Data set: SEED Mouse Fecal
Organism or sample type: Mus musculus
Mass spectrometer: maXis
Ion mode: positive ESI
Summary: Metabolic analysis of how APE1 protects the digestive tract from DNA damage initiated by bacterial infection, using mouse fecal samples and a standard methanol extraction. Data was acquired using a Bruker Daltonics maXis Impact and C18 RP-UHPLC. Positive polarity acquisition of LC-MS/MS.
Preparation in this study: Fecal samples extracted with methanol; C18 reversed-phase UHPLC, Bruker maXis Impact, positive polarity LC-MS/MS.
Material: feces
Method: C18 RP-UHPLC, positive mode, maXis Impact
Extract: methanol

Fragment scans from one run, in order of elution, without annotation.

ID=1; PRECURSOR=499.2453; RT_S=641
| mass/charge | height |
| :-: | :-: |
| 123.041 | 9999 |
| 137.056 | 4804 |
| 181.082 | 5952 |
| 193.082 | 2934 |
| 195.098 | 3523 |
| 197.078 | 3095 |
| 209.076 | 3379 |
| 237.108 | 5161 |
| 255.117 | 5185 |
| 295.148 | 3152 |

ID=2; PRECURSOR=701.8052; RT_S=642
| mass/charge | height |
| :-: | :-: |
| 123.041 | 295 |
| 137.057 | 159 |
| 181.082 | 202 |
| 197.077 | 224 |
| 209.077 | 166 |
| 237.106 | 156 |
| 255.119 | 164 |
| 329.156 | 207 |
| 699.605 | 220 |
| 701.804 | 9999 |

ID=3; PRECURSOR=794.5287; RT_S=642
| mass/charge | height |
| :-: | :-: |
| 123.041 | 128 |
| 181.081 | 102 |
| 197.079 | 149 |
| 209.078 | 93 |
| 255.119 | 113 |
| 329.156 | 118 |
| 415.193 | 109 |
| 483.303 | 100 |
| 791.398 | 85 |
| 794.528 | 9999 |

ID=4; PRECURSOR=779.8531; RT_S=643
| mass/charge | height |
| :-: | :-: |
| 123.042 | 123 |
| 197.077 | 124 |
| 255.119 | 86 |
| 403.194 | 105 |
| 438.286 | 88 |
| 497.319 | 86 |
| 776.262 | 205 |
| 776.519 | 107 |
| 776.760 | 99 |
| 779.852 | 9999 |

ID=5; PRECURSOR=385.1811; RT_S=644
| mass/charge | height |
| :-: | :-: |
| 121.061 | 2917 |
| 123.041 | 6259 |
| 137.056 | 2204 |
| 179.067 | 2023 |
| 179.102 | 1803 |
| 181.083 | 4753 |
| 183.062 | 6474 |
| 197.077 | 1961 |
| 237.104 | 1687 |
| 255.118 | 9999 |

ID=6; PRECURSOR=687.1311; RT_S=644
| mass/charge | height |
| :-: | :-: |
| 123.041 | 233 |
| 181.082 | 202 |
| 197.078 | 188 |
| 329.156 | 285 |
| 447.289 | 211 |
| 467.304 | 203 |
| 679.453 | 201 |
| 685.429 | 259 |
| 685.575 | 253 |
| 687.129 | 9999 |

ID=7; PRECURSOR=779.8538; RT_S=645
| mass/charge | height |
| :-: | :-: |
| 117.091 | 94 |
| 123.042 | 139 |
| 137.058 | 117 |
| 197.076 | 114 |
| 209.077 | 88 |
| 438.284 | 101 |
| 776.262 | 131 |
| 776.511 | 194 |
| 776.760 | 109 |
| 779.853 | 9999 |

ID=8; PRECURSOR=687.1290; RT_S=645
| mass/charge | height |
| :-: | :-: |
| 123.040 | 177 |
| 137.057 | 152 |
| 197.076 | 132 |
| 380.243 | 156 |
| 409.265 | 167 |
| 447.291 | 169 |
| 467.304 | 157 |
| 685.434 | 202 |
| 685.566 | 137 |
| 687.129 | 9999 |

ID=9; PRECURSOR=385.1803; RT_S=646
| mass/charge | height |
| :-: | :-: |
| 121.062 | 2993 |
| 123.041 | 7109 |
| 137.057 | 2075 |
| 163.071 | 1753 |
| 179.066 | 2411 |
| 181.081 | 3366 |
| 183.061 | 4880 |
| 197.077 | 3025 |
| 237.108 | 2396 |
| 255.119 | 9999 |

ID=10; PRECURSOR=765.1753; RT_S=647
| mass/charge | height |
| :-: | :-: |
| 123.041 | 150 |
| 197.077 | 88 |
| 403.190 | 91 |
| 409.259 | 100 |
| 410.253 | 90 |
| 439.272 | 88 |
| 468.295 | 88 |
| 497.314 | 95 |
| 555.356 | 119 |
| 765.174 | 9999 |

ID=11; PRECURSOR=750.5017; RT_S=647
| mass/charge | height |
| :-: | :-: |
| 123.039 | 119 |
| 181.082 | 106 |
| 195.096 | 107 |
| 197.076 | 145 |
| 237.109 | 127 |
| 255.118 | 111 |
| 329.154 | 142 |
| 403.189 | 105 |
| 701.469 | 114 |
| 750.500 | 9999 |

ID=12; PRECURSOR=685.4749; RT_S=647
| mass/charge | height |
| :-: | :-: |
| 117.089 | 7460 |
| 123.041 | 9716 |
| 329.155 | 8891 |
| 409.262 | 9013 |
| 438.283 | 9999 |
| 447.285 | 9589 |
| 467.301 | 8925 |
| 496.323 | 8988 |
| 505.328 | 8915 |
| 679.454 | 7797 |

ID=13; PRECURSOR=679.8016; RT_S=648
| mass/charge | height |
| :-: | :-: |
| 123.040 | 4746 |
| 380.241 | 6684 |
| 389.246 | 8388 |
| 409.261 | 9857 |
| 438.283 | 9999 |
| 447.290 | 7621 |
| 467.305 | 8632 |
| 467.805 | 4697 |
| 496.323 | 5995 |
| 525.347 | 5156 |

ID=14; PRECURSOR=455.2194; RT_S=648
| mass/charge | height |
| :-: | :-: |
| 123.041 | 9999 |
| 137.055 | 4113 |
| 177.087 | 2832 |
| 181.081 | 6342 |
| 193.082 | 3796 |
| 195.097 | 2883 |
| 197.077 | 3161 |
| 209.075 | 6991 |
| 237.109 | 2805 |
| 267.118 | 3886 |

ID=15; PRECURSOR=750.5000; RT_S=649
| mass/charge | height |
| :-: | :-: |
| 117.089 | 81 |
| 123.040 | 144 |
| 137.055 | 82 |
| 197.077 | 82 |
| 209.076 | 83 |
| 403.190 | 85 |
| 409.261 | 95 |
| 446.280 | 102 |
| 475.301 | 90 |
| 750.499 | 9999 |

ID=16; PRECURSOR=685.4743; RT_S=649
| mass/charge | height |
| :-: | :-: |
| 123.040 | 8842 |
| 389.247 | 5331 |
| 409.260 | 7421 |
| 438.281 | 8979 |
| 447.287 | 8959 |
| 467.303 | 9999 |
| 505.326 | 6425 |
| 563.368 | 6752 |
| 621.412 | 6391 |
| 679.454 | 6933 |

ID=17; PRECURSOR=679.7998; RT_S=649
| mass/charge | height |
| :-: | :-: |
| 123.040 | 4646 |
| 380.244 | 5048 |
| 389.244 | 5663 |
| 409.263 | 7612 |
| 438.283 | 9999 |
| 447.288 | 6694 |
| 467.303 | 8368 |
| 467.808 | 4277 |
| 525.346 | 4606 |
| 563.371 | 4255 |

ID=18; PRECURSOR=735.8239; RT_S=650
| mass/charge | height |
| :-: | :-: |
| 123.041 | 207 |
| 137.056 | 131 |
| 197.076 | 208 |
| 255.116 | 112 |
| 329.153 | 105 |
| 467.307 | 100 |
| 686.792 | 105 |
| 687.125 | 209 |
| 687.460 | 205 |
| 735.823 | 9999 |

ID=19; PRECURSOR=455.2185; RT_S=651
| mass/charge | height |
| :-: | :-: |
| 123.041 | 9999 |
| 137.056 | 5566 |
| 181.081 | 5078 |
| 193.081 | 3579 |
| 195.097 | 3762 |
| 209.074 | 7392 |
| 223.091 | 3557 |
| 237.108 | 3112 |
| 255.116 | 2956 |
| 267.116 | 4087 |

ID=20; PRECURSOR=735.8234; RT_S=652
| mass/charge | height |
| :-: | :-: |
| 123.040 | 158 |
| 181.081 | 94 |
| 197.077 | 121 |
| 211.093 | 86 |
| 389.247 | 109 |
| 453.286 | 98 |
| 686.792 | 142 |
| 687.129 | 127 |
| 687.462 | 101 |
| 735.823 | 9999 |

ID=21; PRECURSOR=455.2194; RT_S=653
| mass/charge | height |
| :-: | :-: |
| 123.040 | 9999 |
| 137.057 | 5678 |
| 181.082 | 4602 |
| 193.080 | 3940 |
| 197.076 | 4011 |
| 209.076 | 5639 |
| 223.090 | 3730 |
| 237.107 | 3288 |
| 295.150 | 3322 |
| 325.161 | 3203 |

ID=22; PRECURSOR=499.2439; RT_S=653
| mass/charge | height |
| :-: | :-: |
| 123.040 | 9999 |
| 137.055 | 3960 |
| 179.065 | 2666 |
| 181.082 | 4477 |
| 195.096 | 3693 |
| 197.076 | 3742 |
| 209.075 | 3176 |
| 223.091 | 3264 |
| 237.107 | 5273 |
| 255.117 | 4162 |

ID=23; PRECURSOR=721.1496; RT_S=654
| mass/charge | height |
| :-: | :-: |
| 123.041 | 331 |
| 195.096 | 181 |
| 329.150 | 263 |
| 717.469 | 190 |
| 717.975 | 366 |
| 718.221 | 249 |
| 718.468 | 205 |
| 718.714 | 312 |
| 718.963 | 223 |
| 721.148 | 9999 |

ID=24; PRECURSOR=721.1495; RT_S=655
| mass/charge | height |
| :-: | :-: |
| 123.041 | 193 |
| 137.056 | 162 |
| 181.082 | 229 |
| 197.075 | 182 |
| 717.720 | 186 |
| 717.976 | 276 |
| 718.464 | 263 |
| 718.713 | 203 |
| 719.210 | 153 |
| 721.148 | 9999 |

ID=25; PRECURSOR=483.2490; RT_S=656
| mass/charge | height |
| :-: | :-: |
| 123.041 | 9999 |
| 137.056 | 3391 |
| 181.082 | 4702 |
| 193.081 | 4340 |
| 209.076 | 5532 |
| 223.091 | 4123 |
| 235.127 | 3567 |
| 237.107 | 6459 |
| 481.233 | 3769 |
| 483.249 | 3818 |

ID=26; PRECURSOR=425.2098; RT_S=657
| mass/charge | height |
| :-: | :-: |
| 121.060 | 3498 |
| 123.040 | 9999 |
| 179.067 | 3838 |
| 181.082 | 7426 |
| 183.061 | 4582 |
| 193.082 | 3310 |
| 223.091 | 4126 |
| 235.127 | 3606 |
| 237.107 | 6323 |
| 423.195 | 3366 |

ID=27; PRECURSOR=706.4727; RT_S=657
| mass/charge | height |
| :-: | :-: |
| 123.041 | 217 |
| 137.056 | 214 |
| 197.076 | 193 |
| 209.077 | 168 |
| 255.118 | 256 |
| 329.154 | 404 |
| 438.283 | 156 |
| 447.285 | 216 |
| 679.451 | 156 |
| 706.472 | 9999 |

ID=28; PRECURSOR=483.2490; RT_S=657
| mass/charge | height |
| :-: | :-: |
| 123.041 | 9999 |
| 181.081 | 7387 |
| 193.082 | 4460 |
| 195.100 | 3982 |
| 209.077 | 5136 |
| 221.113 | 4057 |
| 223.092 | 4963 |
| 235.128 | 4338 |
| 237.107 | 5688 |
| 481.233 | 4218 |

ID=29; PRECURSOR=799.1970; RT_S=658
| mass/charge | height |
| :-: | :-: |
| 117.088 | 111 |
| 123.040 | 222 |
| 137.057 | 133 |
| 181.081 | 131 |
| 209.076 | 115 |
| 211.092 | 125 |
| 237.105 | 98 |
| 253.102 | 94 |
| 797.418 | 103 |
| 799.195 | 9999 |

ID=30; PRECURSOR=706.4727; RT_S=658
| mass/charge | height |
| :-: | :-: |
| 123.041 | 193 |
| 255.117 | 176 |
| 329.154 | 227 |
| 380.242 | 136 |
| 389.249 | 143 |
| 409.259 | 161 |
| 438.286 | 162 |
| 467.302 | 205 |
| 679.452 | 148 |
| 706.473 | 9999 |
